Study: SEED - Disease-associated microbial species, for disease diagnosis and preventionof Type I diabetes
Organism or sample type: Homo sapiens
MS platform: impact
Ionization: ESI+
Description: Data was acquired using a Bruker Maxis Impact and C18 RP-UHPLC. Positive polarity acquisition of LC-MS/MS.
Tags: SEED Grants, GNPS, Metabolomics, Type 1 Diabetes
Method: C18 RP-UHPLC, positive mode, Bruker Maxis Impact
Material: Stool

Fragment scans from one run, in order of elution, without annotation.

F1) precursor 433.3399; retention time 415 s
strong (>30%): 273.228 255.216
medium (5-30%): 433.338 430.331 416.331 415.328 274.230 256.221 173.135 161.136 159.121 147.120 145.105
weak (<5%): 135.119

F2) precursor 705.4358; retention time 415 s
strong (>30%): 705.436
medium (5-30%): 247.211 133.089
weak (<5%): 702.938 702.431 495.264 451.240 407.212 291.238 188.108 177.117 166.095 144.081 89.062

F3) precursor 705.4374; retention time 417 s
strong (>30%): 705.438
medium (5-30%): 247.213 133.089
weak (<5%): 703.443 702.427 495.267 451.240 407.212 291.239 177.118 166.095 144.081 121.068 89.062

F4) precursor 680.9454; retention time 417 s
strong (>30%): 451.239 407.212 365.145 291.238 247.212 177.117 166.095 144.081 133.089 89.062
medium (5-30%): 495.264 188.108 165.095 121.068

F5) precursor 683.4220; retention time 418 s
strong (>30%): 683.422
medium (5-30%): 133.089
weak (<5%): 681.417 680.916 680.415 495.264 451.239 407.210 291.238 247.211 177.116 166.095 144.081 89.062

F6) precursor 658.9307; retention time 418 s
strong (>30%): 495.267 451.237 407.211 291.239 247.212 188.108 177.116 166.095 144.080 133.089 121.067 89.062
medium (5-30%): 363.186 85.103

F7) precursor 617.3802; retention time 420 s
strong (>30%): 617.379
medium (5-30%): 614.368 558.025 540.014
weak (<5%): 615.386 477.997 475.997 451.237 319.233 247.211 177.115 144.080 133.088 89.061

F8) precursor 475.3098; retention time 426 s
strong (>30%): 473.349
medium (5-30%): 475.310 449.261 431.250 165.094
weak (<5%): 472.804 472.300 450.266 413.238

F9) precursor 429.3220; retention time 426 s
strong (>30%): 429.322 339.225
medium (5-30%): 375.245 358.235 357.235 340.228 321.213 271.208 165.094 151.078
weak (<5%): 376.250 273.224 255.214 149.097

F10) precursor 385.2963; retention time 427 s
strong (>30%): 385.297 357.235 339.224
medium (5-30%): 375.243 359.267 358.238 340.226 321.215
weak (<5%): 361.270 357.189 341.252 341.220 323.244 322.217

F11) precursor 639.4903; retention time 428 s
strong (>30%): 375.244 357.234 339.224
medium (5-30%): 639.490 376.247 358.238 340.227 321.212
weak (<5%): 359.236 337.108

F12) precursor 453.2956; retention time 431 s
strong (>30%): 453.296
medium (5-30%): 450.791 450.286
weak (<5%): 451.295 375.243 375.200 355.194 339.223 333.192 251.081 177.110 144.081 133.087 89.060

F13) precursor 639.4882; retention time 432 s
strong (>30%): 375.243 357.233 339.223
medium (5-30%): 639.488 376.247 358.236 340.226 321.213
weak (<5%): 637.406 636.414 359.240 341.217 337.105 133.087

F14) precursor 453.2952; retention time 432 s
strong (>30%): 453.295
medium (5-30%): 450.286
weak (<5%): 451.289 450.791 437.233 428.270 277.096 251.079 207.053 177.113 144.078 133.086 115.038 89.063

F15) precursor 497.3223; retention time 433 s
strong (>30%): 497.322
medium (5-30%): 494.314 155.013
weak (<5%): 495.315 494.817 333.185 317.175 173.023 144.078 137.062 133.087 98.984 89.062 71.087

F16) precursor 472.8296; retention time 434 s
strong (>30%): 470.333 470.292 447.246 368.872 333.192 331.177 329.212 289.164 233.077 177.112 135.118 133.088 89.060 85.103

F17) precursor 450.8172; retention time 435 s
strong (>30%): 428.267 419.220 289.161 251.087 221.138 177.111 151.075 144.079 133.089 120.082 89.061 85.101

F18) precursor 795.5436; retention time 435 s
strong (>30%): 795.544
weak (<5%): 337.106

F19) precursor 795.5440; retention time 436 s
strong (>30%): 795.544
weak (<5%): 793.530 337.106 133.085

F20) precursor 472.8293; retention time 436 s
strong (>30%): 471.292 470.330 463.250 333.183 177.114 133.087 89.061 71.089
medium (5-30%): 448.259 447.249 233.070 165.090

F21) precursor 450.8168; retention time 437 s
strong (>30%): 448.294 428.267 233.071 177.110 166.088 133.088 120.082

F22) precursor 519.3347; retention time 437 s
strong (>30%): 519.334 517.371
medium (5-30%): 516.326
weak (<5%): 516.829 447.242 377.210 375.200 333.190 297.136 177.113 144.077 133.088 89.060 85.102

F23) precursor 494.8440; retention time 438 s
strong (>30%): 447.243 177.114 155.011 133.088 89.061
medium (5-30%): 492.301 479.252 419.227 377.211 375.199 333.194 221.139 166.092 144.079

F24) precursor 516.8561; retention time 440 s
strong (>30%): 343.224 333.191 177.113 166.090 144.077 133.088 89.060
medium (5-30%): 514.317 377.224 373.234 289.162 251.079 251.031 195.007

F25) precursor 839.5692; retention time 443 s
strong (>30%): 839.570
weak (<5%): 835.611 133.087

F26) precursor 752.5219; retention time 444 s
strong (>30%): 752.522 751.518

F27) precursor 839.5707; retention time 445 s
strong (>30%): 839.571
weak (<5%): 835.616 133.086 89.060

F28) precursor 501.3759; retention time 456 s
strong (>30%): 501.377
medium (5-30%): 337.207
weak (<5%): 499.362 461.265 443.333 356.224 355.223 338.212 319.197 279.161 253.141

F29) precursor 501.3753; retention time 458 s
strong (>30%): 501.377
medium (5-30%): 337.207
weak (<5%): 499.364 499.290 411.288 393.233 355.220 338.206 319.200 281.174

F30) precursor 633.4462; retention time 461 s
strong (>30%): 633.452
medium (5-30%): 631.444 631.238 630.237
weak (<5%): 465.147 410.133 409.127 339.256 337.110 335.186 317.182 262.120 133.085
